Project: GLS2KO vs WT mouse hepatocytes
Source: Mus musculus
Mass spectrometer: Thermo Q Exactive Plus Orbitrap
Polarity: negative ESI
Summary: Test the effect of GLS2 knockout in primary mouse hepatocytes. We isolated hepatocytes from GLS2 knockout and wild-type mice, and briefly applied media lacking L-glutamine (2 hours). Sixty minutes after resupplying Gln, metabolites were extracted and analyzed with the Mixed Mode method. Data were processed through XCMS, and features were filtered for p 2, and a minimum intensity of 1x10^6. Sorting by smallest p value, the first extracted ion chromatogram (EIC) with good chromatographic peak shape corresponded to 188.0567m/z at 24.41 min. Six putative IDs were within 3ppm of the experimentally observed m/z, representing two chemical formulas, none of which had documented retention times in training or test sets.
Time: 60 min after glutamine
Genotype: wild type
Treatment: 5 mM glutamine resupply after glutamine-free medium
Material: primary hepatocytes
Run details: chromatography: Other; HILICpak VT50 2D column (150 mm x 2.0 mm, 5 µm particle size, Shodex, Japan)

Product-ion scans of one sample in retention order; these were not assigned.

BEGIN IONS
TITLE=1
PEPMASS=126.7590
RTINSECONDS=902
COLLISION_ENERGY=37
126.9054 100
END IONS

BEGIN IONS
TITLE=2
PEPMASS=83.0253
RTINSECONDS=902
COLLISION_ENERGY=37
63.6034 3
71.6553 16
71.6592 5
79.0572 3
83.0254 100
END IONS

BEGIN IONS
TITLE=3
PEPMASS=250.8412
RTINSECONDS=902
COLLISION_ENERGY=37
100.9464 100
126.9052 16
250.8411 19
END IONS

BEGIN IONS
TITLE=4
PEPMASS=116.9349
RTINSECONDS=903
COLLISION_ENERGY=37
52.1664 5
57.1037 4
63.1065 5
64.8232 4
73.0295 31
87.4686 4
104.4812 4
116.9349 100
END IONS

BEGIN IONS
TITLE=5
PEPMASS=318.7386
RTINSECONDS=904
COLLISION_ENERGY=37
60.5815 3
68.7809 3
72.3622 6
92.2253 4
95.3996 3
126.9055 27
149.7333 3
149.7492 3
169.0109 3
318.7389 100
END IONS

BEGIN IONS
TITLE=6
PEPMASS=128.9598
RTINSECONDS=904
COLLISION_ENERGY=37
66.2126 92
72.9479 100
99.8121 90
END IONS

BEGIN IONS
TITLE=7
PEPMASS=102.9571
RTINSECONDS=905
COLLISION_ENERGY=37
59.0139 100
END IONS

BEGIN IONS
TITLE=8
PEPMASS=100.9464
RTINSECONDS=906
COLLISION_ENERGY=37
84.9515 4
100.9464 100
END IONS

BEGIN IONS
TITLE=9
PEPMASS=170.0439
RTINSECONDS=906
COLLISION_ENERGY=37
72.5999 8
72.6510 6
101.8171 6
102.0563 100
167.6364 6
END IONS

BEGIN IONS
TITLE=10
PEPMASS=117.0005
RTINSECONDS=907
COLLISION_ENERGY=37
51.6167 15
63.1053 15
67.2859 14
71.8292 14
73.0297 100
74.6189 15
END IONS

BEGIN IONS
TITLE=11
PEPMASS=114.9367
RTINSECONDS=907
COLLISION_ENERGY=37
71.9749 7
109.5050 2
114.9366 100
END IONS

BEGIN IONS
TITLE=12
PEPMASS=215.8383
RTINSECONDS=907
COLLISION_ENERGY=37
72.4026 3
126.9054 46
215.8384 100
END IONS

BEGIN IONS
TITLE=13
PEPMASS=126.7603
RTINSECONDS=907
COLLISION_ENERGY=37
126.9055 100
127.0496 1
END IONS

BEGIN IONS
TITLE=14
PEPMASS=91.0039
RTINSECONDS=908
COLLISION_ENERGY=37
58.3136 86
72.3994 88
72.4031 97
77.7090 95
85.7865 100
END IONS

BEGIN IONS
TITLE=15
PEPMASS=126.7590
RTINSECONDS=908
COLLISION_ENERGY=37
126.9053 100
END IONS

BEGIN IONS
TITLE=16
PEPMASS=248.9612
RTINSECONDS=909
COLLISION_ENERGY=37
98.9494 100
112.9862 6
126.9055 10
END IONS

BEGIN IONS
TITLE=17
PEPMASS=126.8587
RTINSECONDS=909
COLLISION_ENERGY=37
126.9054 100
127.0494 1
END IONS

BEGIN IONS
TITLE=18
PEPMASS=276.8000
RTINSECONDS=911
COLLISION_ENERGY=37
126.9054 94
276.8002 100
END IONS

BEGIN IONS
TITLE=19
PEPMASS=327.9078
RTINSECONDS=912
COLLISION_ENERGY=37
126.9054 100
END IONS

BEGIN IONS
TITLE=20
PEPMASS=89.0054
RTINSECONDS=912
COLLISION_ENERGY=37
57.8713 87
59.2739 91
64.1541 100
64.4677 98
77.5475 89
END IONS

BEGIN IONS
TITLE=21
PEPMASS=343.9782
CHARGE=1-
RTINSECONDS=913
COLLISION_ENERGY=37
51.0072 9
71.1060 50
88.9355 9
98.9492 100
END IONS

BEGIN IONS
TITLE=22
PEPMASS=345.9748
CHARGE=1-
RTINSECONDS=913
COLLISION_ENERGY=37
54.7950 19
61.7207 20
71.2378 24
71.2414 100
79.4432 17
88.8927 17
96.6998 18
100.9462 78
END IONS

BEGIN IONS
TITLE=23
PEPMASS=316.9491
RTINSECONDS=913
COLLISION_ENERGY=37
70.6661 7
78.6432 7
112.9860 100
126.9056 84
140.4468 8
164.4710 8
END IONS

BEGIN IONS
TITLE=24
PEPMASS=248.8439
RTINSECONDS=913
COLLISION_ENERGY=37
98.9493 100
112.9860 5
126.9053 11
248.8442 17
END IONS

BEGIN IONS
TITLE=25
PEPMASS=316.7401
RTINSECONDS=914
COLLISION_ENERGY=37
53.1912 2
53.7370 2
84.1846 2
88.2492 2
112.9860 19
126.9055 34
170.7823 2
249.6365 2
278.5889 2
316.7403 100
END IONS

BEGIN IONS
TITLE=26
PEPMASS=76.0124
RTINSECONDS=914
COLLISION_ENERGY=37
64.7394 14
69.1707 12
72.3859 18
76.0122 100
END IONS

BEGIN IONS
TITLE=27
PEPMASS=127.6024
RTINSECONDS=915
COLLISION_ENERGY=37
55.5442 89
61.5905 79
77.2276 92
79.4766 85
79.7511 100
98.6784 87
104.0682 80
END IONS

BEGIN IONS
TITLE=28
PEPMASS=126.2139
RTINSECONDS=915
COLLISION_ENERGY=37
51.9127 41
53.5664 41
61.2427 44
67.2011 43
72.5123 79
72.6938 44
73.8725 46
78.7291 39
83.7293 45
126.2174 100
END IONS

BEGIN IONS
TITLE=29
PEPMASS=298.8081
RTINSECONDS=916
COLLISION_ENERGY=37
60.7899 26
85.3878 26
98.0999 26
101.2748 24
124.5605 29
126.9055 100
135.2813 25
END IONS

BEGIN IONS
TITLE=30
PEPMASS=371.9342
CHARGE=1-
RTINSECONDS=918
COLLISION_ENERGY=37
126.9054 100
END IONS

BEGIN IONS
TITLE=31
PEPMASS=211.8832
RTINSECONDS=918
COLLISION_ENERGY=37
126.9054 100
211.8834 5
END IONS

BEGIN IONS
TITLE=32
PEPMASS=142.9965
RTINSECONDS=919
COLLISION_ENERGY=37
71.7293 38
75.0090 100
103.5274 7
104.1213 7
105.2115 9
129.1629 8
130.4850 8
END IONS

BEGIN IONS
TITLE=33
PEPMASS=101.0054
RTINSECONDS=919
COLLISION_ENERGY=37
84.9514 100
101.0055 17
END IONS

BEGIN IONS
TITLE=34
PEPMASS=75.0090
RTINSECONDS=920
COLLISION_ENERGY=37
72.9933 6
75.0089 100
END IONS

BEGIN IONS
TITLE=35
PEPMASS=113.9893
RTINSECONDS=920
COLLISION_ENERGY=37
50.7734 66
72.3994 100
END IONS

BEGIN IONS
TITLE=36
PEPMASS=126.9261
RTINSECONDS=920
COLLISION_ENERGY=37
126.9053 100
END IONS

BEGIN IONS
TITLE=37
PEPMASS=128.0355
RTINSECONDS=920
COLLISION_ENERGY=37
55.9862 12
57.1259 14
57.7863 11
63.3442 14
63.5424 12
71.0447 91
71.1762 17
88.8163 12
99.1857 14
128.0356 100
END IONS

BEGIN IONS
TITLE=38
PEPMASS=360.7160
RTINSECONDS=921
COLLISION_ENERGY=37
53.1359 5
55.8012 6
66.0487 5
72.3285 9
126.9055 100
154.3050 5
227.3452 6
360.7162 81
END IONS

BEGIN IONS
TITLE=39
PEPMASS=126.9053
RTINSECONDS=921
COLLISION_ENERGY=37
126.9054 100
END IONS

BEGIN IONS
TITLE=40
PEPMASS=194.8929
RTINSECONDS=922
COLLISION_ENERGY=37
126.9054 100
END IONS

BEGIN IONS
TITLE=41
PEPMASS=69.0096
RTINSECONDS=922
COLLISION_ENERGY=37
54.4972 98
59.0663 95
61.5496 100
69.0097 96
END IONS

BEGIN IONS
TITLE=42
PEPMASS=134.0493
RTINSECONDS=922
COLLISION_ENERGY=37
62.0664 4
78.8771 5
101.1146 5
107.0365 24
134.0477 100
END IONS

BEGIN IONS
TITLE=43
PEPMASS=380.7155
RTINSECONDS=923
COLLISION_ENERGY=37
126.9055 100
380.7160 12
END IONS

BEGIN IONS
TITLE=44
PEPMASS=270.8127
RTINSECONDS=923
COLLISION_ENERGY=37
126.9054 100
END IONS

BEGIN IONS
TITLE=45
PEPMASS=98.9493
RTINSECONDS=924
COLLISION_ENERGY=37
82.9544 4
98.9494 100
END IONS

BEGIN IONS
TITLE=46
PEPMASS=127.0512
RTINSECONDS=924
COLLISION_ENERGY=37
126.9054 100
127.0516 1
END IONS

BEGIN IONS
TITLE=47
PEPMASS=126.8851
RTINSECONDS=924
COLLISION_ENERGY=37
126.9054 100
127.0517 1
END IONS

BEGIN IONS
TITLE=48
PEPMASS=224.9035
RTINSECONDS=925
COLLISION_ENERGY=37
126.9054 100
END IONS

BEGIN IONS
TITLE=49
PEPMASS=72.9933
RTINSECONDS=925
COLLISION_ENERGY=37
72.3992 100
72.4029 52
72.9931 65
END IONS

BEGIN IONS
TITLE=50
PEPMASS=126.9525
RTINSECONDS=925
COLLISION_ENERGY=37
126.9054 100
END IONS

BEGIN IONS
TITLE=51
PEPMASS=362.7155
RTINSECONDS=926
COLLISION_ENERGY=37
92.9107 7
109.1492 7
126.9056 95
362.7167 100
END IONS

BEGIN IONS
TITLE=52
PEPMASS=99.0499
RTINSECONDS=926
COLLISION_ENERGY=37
82.9544 100
99.0481 23
END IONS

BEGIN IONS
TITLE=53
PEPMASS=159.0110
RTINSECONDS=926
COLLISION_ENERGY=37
101.0054 100
159.0112 84
END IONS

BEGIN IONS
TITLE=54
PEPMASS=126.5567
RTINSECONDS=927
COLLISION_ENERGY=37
126.9054 100
127.0478 1
END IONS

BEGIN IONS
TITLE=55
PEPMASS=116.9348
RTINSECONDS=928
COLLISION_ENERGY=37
73.0297 25
108.1326 5
116.9349 100
END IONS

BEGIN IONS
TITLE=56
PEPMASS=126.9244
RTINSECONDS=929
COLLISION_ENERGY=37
126.9055 100
END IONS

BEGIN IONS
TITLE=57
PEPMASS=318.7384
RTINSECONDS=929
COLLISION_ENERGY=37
54.4723 4
54.6961 4
61.1068 4
76.4309 4
78.5452 4
79.1852 4
90.8472 4
97.9130 4
126.9056 27
318.7386 100
END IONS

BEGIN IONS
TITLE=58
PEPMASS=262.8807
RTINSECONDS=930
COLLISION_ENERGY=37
72.3643 13
85.7262 7
92.3124 6
126.9056 100
147.3841 7
155.6920 6
158.2481 7
194.8932 30
243.9874 7
END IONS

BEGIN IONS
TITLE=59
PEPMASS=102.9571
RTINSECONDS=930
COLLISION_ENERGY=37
59.0138 100
END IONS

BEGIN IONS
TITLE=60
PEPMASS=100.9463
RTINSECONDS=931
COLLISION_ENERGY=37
57.0344 1
84.9515 5
100.9464 100
END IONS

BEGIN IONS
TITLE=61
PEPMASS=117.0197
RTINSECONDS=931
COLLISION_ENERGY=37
73.0296 100
117.0206 22
END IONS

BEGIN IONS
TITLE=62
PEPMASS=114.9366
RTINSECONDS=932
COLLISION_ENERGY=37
58.3604 2
60.4694 2
61.3285 2
72.5970 4
75.5163 2
93.0140 3
108.8193 3
114.9366 100
END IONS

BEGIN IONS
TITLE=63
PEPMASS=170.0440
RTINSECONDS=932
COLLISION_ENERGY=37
60.2941 5
65.4824 4
72.6000 7
97.6889 5
102.0563 100
123.0193 5
143.2018 5
END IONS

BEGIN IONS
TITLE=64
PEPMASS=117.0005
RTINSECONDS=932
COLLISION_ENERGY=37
52.5449 15
65.3146 15
67.9508 14
68.2493 15
73.0297 100
END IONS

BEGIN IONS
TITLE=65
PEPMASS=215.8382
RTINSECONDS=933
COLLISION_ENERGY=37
126.9054 43
215.8385 100
END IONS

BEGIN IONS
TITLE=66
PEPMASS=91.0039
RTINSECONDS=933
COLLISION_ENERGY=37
68.6004 89
81.2115 98
83.2475 100
END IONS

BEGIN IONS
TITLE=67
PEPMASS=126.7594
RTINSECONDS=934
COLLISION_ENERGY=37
126.9055 100
127.0483 1
END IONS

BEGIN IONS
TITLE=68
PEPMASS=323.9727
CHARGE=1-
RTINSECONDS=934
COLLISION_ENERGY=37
126.9053 100
251.9513 4
END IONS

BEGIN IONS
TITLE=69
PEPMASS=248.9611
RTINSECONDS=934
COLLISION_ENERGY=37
98.9493 100
112.9859 7
126.9054 10
END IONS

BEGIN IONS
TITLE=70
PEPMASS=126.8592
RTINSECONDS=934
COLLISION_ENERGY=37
126.9055 100
127.0517 1
END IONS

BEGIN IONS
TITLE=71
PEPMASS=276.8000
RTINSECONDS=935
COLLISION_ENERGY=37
126.9054 100
276.8002 86
END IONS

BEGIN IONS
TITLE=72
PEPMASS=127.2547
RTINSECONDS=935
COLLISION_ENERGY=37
126.9053 100
END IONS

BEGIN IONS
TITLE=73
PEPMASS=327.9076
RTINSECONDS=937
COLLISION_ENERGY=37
126.9055 100
END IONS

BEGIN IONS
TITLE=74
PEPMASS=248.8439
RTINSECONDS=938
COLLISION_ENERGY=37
98.9494 100
112.9860 7
126.9054 10
248.8441 14
END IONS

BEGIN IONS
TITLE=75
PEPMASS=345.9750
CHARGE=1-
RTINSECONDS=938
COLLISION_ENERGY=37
61.8945 23
80.0401 24
100.9468 100
108.1130 22
193.7985 22
250.1603 22
317.1702 25
END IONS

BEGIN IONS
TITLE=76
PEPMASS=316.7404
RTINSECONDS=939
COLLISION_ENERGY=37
73.0099 2
112.9859 18
126.9055 26
129.9029 2
316.7405 100
END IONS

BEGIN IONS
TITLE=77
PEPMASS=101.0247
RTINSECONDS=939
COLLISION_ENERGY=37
84.9514 100
END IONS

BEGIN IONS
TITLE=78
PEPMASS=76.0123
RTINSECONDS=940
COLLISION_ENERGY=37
52.5272 12
52.9808 12
72.1285 15
72.1318 14
76.0122 100
END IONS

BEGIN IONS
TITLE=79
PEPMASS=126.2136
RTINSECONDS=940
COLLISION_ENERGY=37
59.7909 45
68.3414 40
72.3890 98
126.2168 100
END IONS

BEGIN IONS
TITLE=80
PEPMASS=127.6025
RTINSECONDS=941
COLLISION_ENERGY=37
102.0437 98
108.8018 100
END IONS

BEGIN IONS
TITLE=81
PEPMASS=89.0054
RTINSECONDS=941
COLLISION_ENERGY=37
50.0523 100
END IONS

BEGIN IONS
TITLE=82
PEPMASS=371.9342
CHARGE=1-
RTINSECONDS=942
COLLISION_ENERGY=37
126.9054 100
END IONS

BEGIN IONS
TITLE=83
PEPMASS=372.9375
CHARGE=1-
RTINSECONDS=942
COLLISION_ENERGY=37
126.9054 100
END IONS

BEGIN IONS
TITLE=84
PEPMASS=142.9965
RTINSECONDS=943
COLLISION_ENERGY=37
61.0764 7
72.0204 14
75.0090 100
83.9621 7
100.0157 7
END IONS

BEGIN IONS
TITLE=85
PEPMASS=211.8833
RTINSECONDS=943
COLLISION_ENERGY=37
126.9054 100
211.8845 11
END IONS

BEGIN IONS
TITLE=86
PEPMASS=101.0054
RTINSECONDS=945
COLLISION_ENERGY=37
84.9514 100
101.0055 18
END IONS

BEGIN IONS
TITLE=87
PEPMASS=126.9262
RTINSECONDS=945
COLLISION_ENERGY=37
126.9055 100
127.0494 1
END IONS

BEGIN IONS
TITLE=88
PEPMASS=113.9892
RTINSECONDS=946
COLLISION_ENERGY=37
50.3575 80
56.8643 80
65.7185 100
68.5131 82
89.3692 74
110.3588 90
110.6708 76
END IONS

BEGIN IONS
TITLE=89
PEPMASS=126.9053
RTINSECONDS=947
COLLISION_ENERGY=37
126.9054 100
END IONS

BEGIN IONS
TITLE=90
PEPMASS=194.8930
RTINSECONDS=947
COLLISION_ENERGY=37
126.9055 100
194.8929 5
END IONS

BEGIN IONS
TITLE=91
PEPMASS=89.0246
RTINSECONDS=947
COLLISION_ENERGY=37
58.8792 22
89.0247 100
END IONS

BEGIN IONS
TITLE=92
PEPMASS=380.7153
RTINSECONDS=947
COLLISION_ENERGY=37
126.9054 100
380.7160 12
END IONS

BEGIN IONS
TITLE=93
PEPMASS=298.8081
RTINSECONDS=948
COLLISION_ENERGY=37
51.3155 40
126.9056 100
154.3256 56
196.0079 47
204.7565 44
276.3676 55
END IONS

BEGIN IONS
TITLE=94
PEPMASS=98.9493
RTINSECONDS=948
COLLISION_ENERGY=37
82.9544 4
98.9494 100
END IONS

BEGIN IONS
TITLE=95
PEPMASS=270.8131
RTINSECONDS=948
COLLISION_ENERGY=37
126.9054 100
END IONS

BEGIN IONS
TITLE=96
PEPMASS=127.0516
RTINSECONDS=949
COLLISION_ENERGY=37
126.9054 100
127.0490 1
END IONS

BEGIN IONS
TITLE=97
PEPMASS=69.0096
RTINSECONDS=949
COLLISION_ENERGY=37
54.8154 82
69.0098 100
END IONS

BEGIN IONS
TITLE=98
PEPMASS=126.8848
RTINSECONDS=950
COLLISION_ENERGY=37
126.9054 100
127.0516 1
END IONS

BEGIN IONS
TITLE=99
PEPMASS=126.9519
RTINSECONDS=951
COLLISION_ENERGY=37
126.9054 100
127.0544 1
END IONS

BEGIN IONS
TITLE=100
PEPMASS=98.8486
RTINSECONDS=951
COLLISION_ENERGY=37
82.9544 100
END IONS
